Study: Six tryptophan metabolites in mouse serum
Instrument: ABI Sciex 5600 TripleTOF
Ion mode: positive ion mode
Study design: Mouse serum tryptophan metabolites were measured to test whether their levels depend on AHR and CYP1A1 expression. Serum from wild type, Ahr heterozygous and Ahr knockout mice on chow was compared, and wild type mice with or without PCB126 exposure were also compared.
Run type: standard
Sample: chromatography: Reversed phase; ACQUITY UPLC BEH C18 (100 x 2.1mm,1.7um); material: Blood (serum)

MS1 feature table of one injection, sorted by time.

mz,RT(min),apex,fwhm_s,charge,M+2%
813.676,15.33,2.6e3,26,-,-
779.569,15.33,1.9e3,23,-,-
420.274,15.33,1.9e3,21,-,-
319.160,15.33,1.7e3,39,-,-
777.555,15.33,1.7e3,28,-,-
838.617,15.37,4.3e3,36,-,-
822.646,15.37,2.2e3,21,-,-
577.518,15.37,1.5e3,10,-,-
790.621,15.41,5.4e3,23,-,-
906.563,15.41,3.5e3,26,-,-
750.546,15.41,3.4e3,13,-,-
874.564,15.41,2.7e3,21,-,-
908.504,15.41,1.5e3,44,-,-
810.664,15.41,1.5e3,21,-,-
815.058,15.45,4.5e3,39,-,-
842.974,15.45,2.9e3,18,1,-
861.622,15.45,2.7e3,41,-,-
840.563,15.45,2.5e3,28,-,-
726.543,15.45,2.2e3,28,-,-
838.548,15.45,1.8e3,28,-,-
785.091,15.50,4.2e3,28,-,-
817.059,15.50,1.6e3,52,-,-
68.011,15.50,1.6e3,13,-,-
479.326,15.50,1.5e3,31,-,-
920.209,15.54,3.3e3,13,-,-
799.599,15.54,3.0e3,57,-,-
871.870,15.54,2.8e3,18,-,-
747.570,15.54,2.0e3,16,-,-
796.746,15.54,1.8e3,23,-,-
788.605,15.58,2.4e5,153,-,-
758.564,15.58,4.5e3,44,-,-
797.601,15.58,3.9e3,8,-,-
808.050,15.58,2.9e3,21,-,-
776.563,15.58,2.5e3,21,-,-
748.601,15.58,2.3e3,18,-,-
802.577,15.58,1.9e3,18,-,-
436.779,15.58,1.4e3,39,-,-
790.610,15.63,6.0e3,34,-,-
822.614,15.63,4.1e3,13,-,-
809.080,15.63,3.4e3,18,-,-
796.615,15.63,3.3e3,39,-,-
838.556,15.63,2.3e3,57,-,-
792.591,15.63,1.8e3,21,-,-
850.561,15.63,1.2e3,16,1,-
784.093,15.67,5.5e3,31,-,-
827.056,15.67,3.4e3,73,2,-
423.265,15.67,2.9e3,13,-,-
813.657,15.67,2.4e3,16,-,-
801.563,15.67,2.1e3,26,-,-
792.562,15.67,2.0e3,26,2,-
803.558,15.67,1.8e3,34,-,-
821.585,15.71,3.8e3,16,-,-
819.605,15.71,3.7e3,21,-,-
424.775,15.71,3.5e3,13,-,-
808.003,15.71,3.1e3,21,-,-
752.558,15.71,2.6e3,23,-,-
420.760,15.71,2.5e3,18,-,-
760.660,15.71,2.0e3,21,-,-
829.572,15.71,1.8e3,21,-,-
840.070,15.71,1.5e3,21,-,-
745.557,15.71,1.2e3,26,-,-
785.651,15.76,6.3e3,41,-,-
429.317,15.76,3.5e3,13,-,-
385.291,15.76,3.5e3,10,-,-
822.634,15.76,2.3e3,10,-,-
819.582,15.76,1.8e3,21,-,-
806.070,15.76,1.7e3,26,-,-
759.163,15.76,1.6e3,16,-,-
852.602,15.76,1.6e3,21,-,-
443.332,15.76,1.5e3,18,-,-
848.610,15.76,1.4e3,18,1,-
628.540,15.76,1.2e3,23,-,-
747.608,15.80,6.1e3,34,-,-
795.611,15.80,4.0e3,44,-,-
801.547,15.80,3.1e3,36,-,-
743.569,15.80,2.3e3,10,-,-
779.565,15.80,1.9e3,8,-,-
867.647,15.80,1.9e3,31,-,-
892.578,15.80,1.6e3,21,-,-
777.563,15.80,1.5e3,18,-,-
804.058,15.80,1.4e3,18,-,-
790.678,15.80,1.3e3,21,-,-
792.705,15.84,3.1e3,13,-,-
821.627,15.84,2.6e3,21,-,-
794.554,15.84,2.6e3,21,-,-
784.124,15.84,2.5e3,18,-,-
816.556,15.84,2.5e3,16,-,-
808.022,15.84,2.4e3,10,-,-
808.581,15.89,8.4e4,223,1,-
813.555,15.89,2.7e3,16,2,-
872.554,15.89,1.8e3,13,-,-
877.571,15.89,1.3e3,28,-,-
724.524,15.89,1.2e3,39,-,-
820.576,15.93,3.3e3,23,2,-
787.685,15.93,3.0e3,16,-,-
892.868,15.93,2.3e3,41,-,-
816.828,15.93,2.1e3,10,-,-
421.264,15.93,1.4e3,28,-,-
445.764,15.93,1.4e3,39,-,-
309.131,15.93,1.2e3,57,-,-
